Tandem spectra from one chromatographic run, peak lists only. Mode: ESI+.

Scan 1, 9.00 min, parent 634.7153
158.9644 501
160.9671 190
226.0945 212
226.9491 999
227.9525 268
250.1210 272
362.9451 199
505.2954 203
590.0611 242
632.4852 182

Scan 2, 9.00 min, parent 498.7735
99.0446 269
123.1189 310
158.9659 682
226.9525 999
277.7268 317
437.2524 310
496.2829 317
496.3254 282
496.4185 276
496.8109 338

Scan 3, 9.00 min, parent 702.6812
122.0986 169
158.9649 614
169.1667 180
197.9645 180
226.9494 999
234.8868 173
437.2025 187
462.3136 191
699.9799 399
700.4896 176

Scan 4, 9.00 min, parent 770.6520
108.0799 191
122.0977 310
158.9638 300
198.7971 167
226.9494 999
294.9339 235
362.9243 242
436.9445 184
487.2424 170
751.5618 160

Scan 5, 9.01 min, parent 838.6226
126.8524 259
158.9644 685
173.0791 278
226.9518 999
227.9545 400
265.9627 306
294.9385 243
362.9253 568
430.9146 427
837.0361 266

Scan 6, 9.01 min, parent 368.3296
140.8944 234
184.8949 382
199.1396 417
230.9957 339
231.1379 356
278.2113 347
324.3291 999
340.1407 374
352.7164 391
356.7084 313

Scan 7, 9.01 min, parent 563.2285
158.9646 423
224.9319 187
226.9502 999
281.2838 202
406.3401 202
493.2840 221
542.2662 192
545.0876 278
561.3971 528
561.7173 221

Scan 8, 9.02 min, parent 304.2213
105.0312 333
119.0871 289
147.0988 244
212.2372 999
273.1458 340
275.1427 274
286.1380 266
287.1152 252
302.2039 289
302.3147 296

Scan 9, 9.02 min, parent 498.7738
142.9549 227
158.9643 999
161.0126 286
226.9510 529
230.9263 216
271.3102 281
292.9210 281
458.5602 281
480.5576 259
496.8447 227

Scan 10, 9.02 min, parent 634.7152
158.9625 999
226.9481 959
227.9521 205
228.9586 201
283.2774 210
311.3018 238
354.3295 197
363.9318 197
418.2616 226
632.7410 193

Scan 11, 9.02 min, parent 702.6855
158.9643 394
165.0122 133
226.9497 999
227.8818 160
312.3044 130
362.9290 231
616.8124 138
658.9443 130
698.9750 123
699.9971 123

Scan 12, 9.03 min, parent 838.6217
158.9619 426
193.0808 139
198.8309 142
226.9502 999
294.9416 284
315.8973 145
362.9230 273
430.9212 142
498.9186 150
627.1314 139

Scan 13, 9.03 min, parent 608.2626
184.8897 527
226.9500 809
244.9378 561
283.2682 809
288.1717 617
299.0202 595
335.0659 527
565.2681 595
605.4026 606
606.4181 999

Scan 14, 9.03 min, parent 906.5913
158.9628 160
226.9501 999
276.0910 123
319.0356 116
362.9285 162
430.9120 302
443.9452 114
609.2976 133
673.6935 116
822.4866 133

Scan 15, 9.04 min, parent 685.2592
125.1078 764
284.2793 735
297.2780 808
341.0132 999
546.3665 764
554.8848 705
621.4214 749
649.3491 793
682.7794 881
683.3899 970

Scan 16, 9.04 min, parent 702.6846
158.9633 426
210.0099 198
226.9537 999
362.9274 242
430.9152 222
489.2657 184
620.8969 188
671.4791 256
699.9960 188
700.4332 205

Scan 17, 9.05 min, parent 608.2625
188.1104 551
226.9542 999
248.1358 562
281.0536 574
284.2658 574
317.0550 918
320.8618 585
383.1046 689
541.3122 815
606.4089 895

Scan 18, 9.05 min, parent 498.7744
156.1406 172
158.9644 999
158.9961 197
162.0142 197
204.0850 172
226.9495 365
279.1484 189
282.3029 185
480.4179 176
495.3507 185

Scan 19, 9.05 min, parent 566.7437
158.9642 556
162.9427 278
226.9506 999
227.0323 158
228.9586 151
283.2902 172
288.1513 158
304.1410 176
563.3768 471
564.3713 334

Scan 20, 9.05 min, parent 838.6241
158.9649 497
176.1278 168
226.9504 999
242.9229 290
268.9321 186
294.9369 171
362.9266 363
430.9155 293
524.8301 151
823.5256 168

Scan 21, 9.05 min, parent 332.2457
129.9874 360
138.0973 171
198.9347 513
206.0086 315
240.2688 999
241.2619 414

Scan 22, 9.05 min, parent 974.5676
158.9672 208
226.9515 999
227.9550 340
265.9578 178
354.1646 221
362.9250 785
428.2149 165
430.9142 290
498.9107 178
515.8729 175

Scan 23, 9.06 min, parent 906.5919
158.9620 438
226.9524 999
227.9549 266
294.9437 219
362.9288 635
430.9147 344
498.8827 175
565.1379 165
634.8452 138
904.7011 148

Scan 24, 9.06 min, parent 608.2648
129.9864 938
158.9670 609
222.0904 829
226.9492 877
228.9946 597
265.9571 999
456.7673 755
507.2479 633
524.2235 621
605.4050 597

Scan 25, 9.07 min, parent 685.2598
221.0814 408
225.0453 488
226.9480 999
243.9496 467
265.9604 357
297.2713 496
355.0768 401
359.0351 547
420.8826 379
683.4401 467

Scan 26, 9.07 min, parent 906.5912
135.0064 153
158.9599 171
226.9489 999
240.9558 127
247.0897 142
283.2498 121
294.9372 119
362.9237 132
430.9126 627
882.1254 129

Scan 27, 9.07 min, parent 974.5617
158.9669 321
226.9518 999
255.9365 120
294.9505 134
317.9627 113
335.2874 122
351.2005 120
362.9245 190
430.9142 431
559.8698 117

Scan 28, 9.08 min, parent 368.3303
141.1449 999
153.1360 599
174.1733 654
205.0441 581
229.2597 690
234.1127 781
277.1202 890
324.3140 599
325.3297 763
352.1373 545

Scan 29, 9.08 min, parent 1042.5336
203.0569 193
226.9507 999
228.9585 224
294.9408 498
317.3207 193
362.9210 635
430.9122 789
456.1762 189
498.9064 354
634.8836 305

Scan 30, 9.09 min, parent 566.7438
158.8780 165
158.9620 999
184.9814 158
226.9521 880
230.9139 175
519.3407 161
541.6497 182
563.3500 249
563.3721 260
564.3791 287

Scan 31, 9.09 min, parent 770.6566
135.0156 109
158.9641 638
226.9513 999
227.9528 111
228.9553 111
294.9375 150
322.9432 109
354.8912 121
362.9259 222
767.4013 115

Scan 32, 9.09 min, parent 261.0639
216.0750 579
231.1257 754
234.1095 947
235.1063 824
240.2826 999
244.0954 526
245.1197 859
247.1052 403
248.1293 596
259.1399 421

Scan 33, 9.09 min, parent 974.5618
158.9626 203
226.9512 999
227.9559 111
294.9401 211
362.9242 281
363.9465 107
430.9140 310
498.8929 144
566.8873 162
770.8496 162

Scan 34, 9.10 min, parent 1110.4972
204.7591 170
226.9509 999
294.9354 451
362.9273 469
430.9120 245
434.8957 170
498.9037 245
499.9098 173
566.8945 198
634.8842 170

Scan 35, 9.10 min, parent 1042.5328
128.0454 143
158.9615 180
226.9516 999
227.9574 136
294.9405 305
362.9231 292
363.9427 164
430.9173 352
498.8965 297
500.9070 196

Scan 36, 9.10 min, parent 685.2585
139.9156 534
158.9650 999
225.0390 692
231.9373 482
269.0102 578
311.2998 683
312.3008 622
359.0283 640
360.0274 508
683.4290 631

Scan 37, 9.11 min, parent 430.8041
96.0645 290
158.9657 999
203.0550 432
229.1299 210
297.1595 278
311.0236 259
311.2903 623
311.9158 222
312.2937 228
365.0977 296

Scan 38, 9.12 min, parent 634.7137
156.9771 90
158.9640 508
159.9358 92
226.9499 999
227.9509 124
228.9601 90
248.0696 101
283.2591 132
319.2555 94
609.0312 101

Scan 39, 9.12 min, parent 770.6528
158.9625 422
226.9508 999
227.9563 96
228.9432 81
294.9369 105
362.9240 280
363.9337 119
430.9159 76
566.8756 81
736.8910 78

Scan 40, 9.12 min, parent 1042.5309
147.9567 104
158.9662 264
226.9504 999
362.9203 389
420.8863 128
430.9121 275
434.8955 106
483.7732 106
498.9003 130
629.0307 110

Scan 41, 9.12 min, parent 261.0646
124.0348 178
154.0658 964
189.9653 89
202.9291 660
203.0794 999
228.1338 892
230.1035 553
245.1069 767
247.1176 464
247.8471 339

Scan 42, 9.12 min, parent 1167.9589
134.9994 285
149.1283 279
226.9487 999
228.9522 285
245.0632 292
362.9205 870
422.9794 387
430.8872 292
572.1371 285
896.8033 320

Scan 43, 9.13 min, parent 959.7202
132.9836 400
202.8271 331
226.9519 999
260.9531 344
319.0706 365
416.8253 331
417.9232 338
430.9096 531
830.5471 351
938.6552 379

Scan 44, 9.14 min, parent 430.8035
158.9618 980
159.9741 191
160.9671 201
162.0851 220
179.1410 196
226.9572 215
311.2923 999
311.3611 249
312.3000 659
369.2325 210

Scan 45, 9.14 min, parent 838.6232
158.9620 101
173.0824 103
201.9355 98
226.9512 999
294.9385 195
362.9299 281
430.9131 204
431.9228 130
523.3127 89
664.5450 92

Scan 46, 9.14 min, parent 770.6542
135.0134 77
158.9663 257
159.9662 77
177.0163 80
194.9968 87
226.9512 999
227.9510 137
294.9388 139
362.9267 194
591.9289 73

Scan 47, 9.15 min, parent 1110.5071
158.9606 440
226.9545 999
228.9495 142
265.9572 150
294.9358 174
362.9251 266
430.9135 540
498.9023 353
566.8823 171
702.8674 182

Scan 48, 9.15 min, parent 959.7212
158.9653 397
226.9493 999
256.9692 248
265.1723 232
430.9143 254
537.4109 270
566.9370 243
601.5600 232
866.6481 237
927.5977 243

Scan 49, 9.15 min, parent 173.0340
144.0778 285
145.0781 171
146.0843 428
156.0809 533
157.0746 276
158.1014 333
159.0921 999
159.1090 447
160.0972 438

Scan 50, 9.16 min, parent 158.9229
113.0010 431
115.0559 999
131.0606 235
134.0991 372
143.0714 313
144.0769 558
157.0795 529

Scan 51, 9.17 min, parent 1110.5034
158.9628 363
226.9512 999
294.9387 196
362.9272 544
430.9130 331
432.9237 138
498.9052 271
499.9278 144
524.2098 138
566.8794 279

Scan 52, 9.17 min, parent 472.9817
116.0207 417
116.0529 560
118.0484 472
121.0124 417
172.1136 999
204.0877 494
231.1379 439
232.0950 439
287.1520 571
288.0363 505

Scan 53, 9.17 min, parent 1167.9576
175.9534 848
226.9440 886
226.9613 867
420.8784 773
458.2103 773
677.6557 773
692.8527 999
842.8328 942
888.7582 754
1000.7097 791

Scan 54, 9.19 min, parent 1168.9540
211.0289 391
226.9548 999
227.9565 391
294.9403 412
354.8985 443
400.8023 474
430.9368 412
634.8342 433
978.8133 422
1167.2502 587

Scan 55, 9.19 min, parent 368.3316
147.0696 579
184.8866 449
199.2517 275
228.9913 449
276.1269 478
282.2791 405
313.8273 463
324.3322 999
325.3222 319
366.1938 637

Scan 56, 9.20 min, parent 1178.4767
158.9632 235
226.9528 999
227.9535 240
242.9213 340
332.3743 225
361.2329 250
362.9295 345
430.9218 405
566.8925 325
580.7765 260

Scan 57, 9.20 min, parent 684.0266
140.0804 509
158.9653 527
226.9517 833
227.0110 500
239.1116 638
341.0083 731
355.0757 897
356.2797 490
359.0258 999
389.9829 500

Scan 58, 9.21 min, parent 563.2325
123.0062 733
158.9625 937
226.9469 999
252.9204 609
297.9250 593
413.1359 624
542.6179 624
560.0247 655
561.3415 655
561.3813 609

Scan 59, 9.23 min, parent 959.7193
113.0685 372
158.9641 999
196.0507 503
216.9271 341
226.9488 511
243.1044 333
351.9354 372
376.8735 341
430.9286 380
652.9438 410

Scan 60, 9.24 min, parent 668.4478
121.0123 593
137.9989 489
158.9619 479
197.0777 479
218.9162 510
220.9468 500
227.0410 479
283.2673 999
311.2894 833
440.7716 562

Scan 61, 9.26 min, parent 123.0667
106.0644 999
107.0738 391
108.0775 500

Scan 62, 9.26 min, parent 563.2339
184.8925 745
226.9524 795
282.2893 694
396.8281 999
402.7334 643
516.3156 711
532.3430 677
542.9754 711
560.3642 660
560.7977 626

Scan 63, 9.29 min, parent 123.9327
106.0669 999
107.0724 384
108.0651 300
121.0856 335

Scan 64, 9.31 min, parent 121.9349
97.7653 500
103.3792 466
106.0656 810
107.0732 999

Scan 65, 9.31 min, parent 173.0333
115.0538 308
118.0619 233
128.0612 392
128.0793 252
131.0765 280
146.0867 980
156.0809 411
157.0895 784
159.0931 999
160.0921 318

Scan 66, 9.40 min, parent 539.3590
95.0064 702
150.9661 640
287.0711 796
288.8036 890
322.3678 687
330.9611 765
347.9149 999
406.3241 687
433.9461 874
435.2032 702

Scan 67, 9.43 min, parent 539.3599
97.9897 350
121.9139 384
211.9438 452
273.3265 521
377.9642 376
386.4775 359
386.9824 359
395.4825 999
507.4990 461
516.2524 461

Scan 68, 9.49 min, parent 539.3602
160.9866 413
256.0197 495
262.1671 446
377.9415 545
382.1278 438
395.4802 999
442.4874 429
466.4444 421
487.7353 454
489.3893 471

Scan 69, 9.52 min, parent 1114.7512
139.1776 202
153.8735 135
174.0159 205
192.0203 189
194.0344 999
196.0316 397
201.0034 126
202.0176 135
205.0358 154
206.0344 126

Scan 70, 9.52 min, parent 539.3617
161.0051 637
306.0148 558
308.1387 529
321.9175 519
324.3579 588
328.9261 588
389.8814 548
395.4868 999
454.9343 783
462.9776 558

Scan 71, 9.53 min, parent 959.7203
97.0249 375
186.0769 358
566.3071 416
584.0820 516
648.7204 391
682.2283 341
718.2377 383
763.0034 358
791.0519 350
796.7493 999

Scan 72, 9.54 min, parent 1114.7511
144.8577 78
158.1015 76
166.8632 68
169.0090 79
192.0169 129
192.9176 69
194.0341 999
196.0309 367
206.0315 76
1001.0505 69

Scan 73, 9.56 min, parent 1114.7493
163.2121 71
171.9935 64
174.0000 93
176.0274 94
187.2079 65
194.0342 999
195.0368 170
196.0321 566
748.9999 68
921.9838 82

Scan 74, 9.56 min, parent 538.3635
258.9927 749
271.9366 554
297.8705 576
321.9380 999
388.2873 608
399.2305 565
413.9176 565
442.4869 586
446.7885 684
455.8194 586

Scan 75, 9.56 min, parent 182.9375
97.9681 999
101.9515 457
113.9379 485
113.9624 457
114.9620 523
115.0559 485
128.0483 390
130.9968 580
144.0014 419
169.0736 447

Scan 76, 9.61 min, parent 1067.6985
164.9827 999
171.0073 204
174.9761 649
176.9713 403
419.0602 209
431.9466 204
468.8504 209
569.2859 204
848.9932 230
922.0130 303

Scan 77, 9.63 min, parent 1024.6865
109.0794 245
536.7244 251
653.7592 245
691.4243 245
789.9390 351
945.0034 251
983.9414 271
1001.9354 999
1002.9421 364
1003.9376 291

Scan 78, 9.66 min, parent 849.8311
106.9633 495
170.9006 599
522.6035 495
655.9036 485
672.0782 476
690.6973 495
719.5725 466
786.8824 466
807.9973 999
809.0081 856

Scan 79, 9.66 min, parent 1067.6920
124.9900 352
147.9595 310
150.9938 310
164.9811 999
174.9839 289
176.9684 281
374.1440 450
640.8022 317
724.2944 394
922.0317 373

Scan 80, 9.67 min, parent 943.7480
181.0939 512
357.2092 563
404.2855 653
618.6286 563
625.5483 871
660.1003 653
674.8934 999
698.0713 743
746.0085 563
800.8905 563

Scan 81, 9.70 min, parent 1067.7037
145.0496 348
147.9547 340
164.9844 999
174.9777 514
704.7442 333
755.3055 326
757.3142 326
775.5736 348
894.4473 413
955.2059 326

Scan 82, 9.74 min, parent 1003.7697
238.1531 454
306.9349 464
486.4660 444
562.7565 535
574.3831 414
720.3362 434
798.4758 464
799.9218 596
881.0634 494
943.9821 999

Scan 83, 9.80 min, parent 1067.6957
124.9546 322
132.9519 306
146.9736 298
164.9792 999
166.9792 435
174.9784 306
486.3567 387
492.8478 306
896.5681 322
917.0104 314

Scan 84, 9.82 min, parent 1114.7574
113.0709 98
194.0325 999
195.0232 94
196.0328 483
197.0393 94
198.1051 90
202.0151 92
204.0250 102
347.8564 92
469.9849 116

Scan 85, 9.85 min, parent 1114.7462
191.9930 147
194.0326 999
195.0385 260
196.0312 469
196.8409 137
198.1079 144
204.0313 137
551.9034 161
719.2047 192
956.6030 144

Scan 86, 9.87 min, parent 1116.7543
119.1329 127
194.0343 999
196.0341 240
197.0352 150
223.9813 137
534.8223 150
552.4834 137
724.8682 150
826.3281 127
922.0084 146

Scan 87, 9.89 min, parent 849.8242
158.9563 351
167.0718 379
475.0509 361
525.2507 351
559.8288 398
711.6032 342
721.7102 407
734.7233 370
808.0059 999
808.1108 453

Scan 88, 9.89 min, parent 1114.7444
166.1624 154
176.0185 166
192.0206 139
193.8922 142
193.9865 142
194.0344 999
196.0340 353
196.0850 121
883.2039 133
968.8176 130

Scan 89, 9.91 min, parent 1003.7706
107.9661 463
488.7870 556
571.0782 402
698.7922 443
737.6341 381
775.7460 433
858.7936 628
943.9404 700
943.9909 999
981.5710 422

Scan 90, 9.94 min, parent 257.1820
116.0532 533
151.9369 488
154.9297 599
154.9594 544
160.9145 500
163.9277 477
165.9008 999
167.9100 544
185.9090 644
185.9388 511

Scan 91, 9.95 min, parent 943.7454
387.3714 999
409.3761 999
442.4840 791
451.4880 875
554.7316 958
658.2054 833
659.8965 750
666.7087 770
681.8455 875
744.7488 770

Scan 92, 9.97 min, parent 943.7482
249.1408 749
370.8297 728
413.8946 770
417.6606 645
417.8437 728
424.4602 812
507.4963 999
654.9163 645
721.6147 957
802.7795 728

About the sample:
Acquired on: maXis
Sample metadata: method: Bruker maXis qTOF, C18, positive ESI, data-dependent MS/MS; run type: standard; material: Cyclo(tryptophyltryptophyl); extract: methanol
Dataset: Pretwick Phytochemical Library (NIH)
